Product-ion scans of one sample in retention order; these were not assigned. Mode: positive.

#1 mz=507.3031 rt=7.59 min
strong (>30%): 507.3040
medium (5-30%): 281.2112 461.2552 504.2960
weak (<5%): 244.9313 407.2003 443.2483 462.2649

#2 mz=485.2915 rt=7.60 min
strong (>30%): 341.3041 485.2890
medium (5-30%): 310.3120 342.3075
weak (<5%): 199.0922 251.0852 311.3127 343.3079 479.2357 482.7801

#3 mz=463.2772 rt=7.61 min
strong (>30%): 463.2780
medium (5-30%): 460.2684

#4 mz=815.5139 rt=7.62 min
strong (>30%): 815.5125
weak (<5%): 184.0740

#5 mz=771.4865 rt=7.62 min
strong (>30%): 771.4863
weak (<5%): 184.0723

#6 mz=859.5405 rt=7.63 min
strong (>30%): 859.5392

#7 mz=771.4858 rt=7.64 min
strong (>30%): 771.4869
weak (<5%): 184.0723

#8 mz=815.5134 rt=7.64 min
strong (>30%): 815.5137
medium (5-30%): 184.0735

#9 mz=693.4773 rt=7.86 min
strong (>30%): 693.4745

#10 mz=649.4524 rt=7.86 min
strong (>30%): 649.4503
weak (<5%): 184.0733 305.2477

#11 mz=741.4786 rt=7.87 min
strong (>30%): 741.4758
weak (<5%): 286.9863 738.5129

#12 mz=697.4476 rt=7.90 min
strong (>30%): 184.0741 697.4525
medium (5-30%): 185.0753 550.3488 664.4520
weak (<5%): 222.0894 341.1292 439.3542 665.4421 694.4789 695.4928

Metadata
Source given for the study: food metagenome
MS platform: maXis
Material: food and beverage
Method: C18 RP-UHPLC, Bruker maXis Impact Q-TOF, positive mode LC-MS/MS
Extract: ethanol
Data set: Global Foodomics dataset 3500
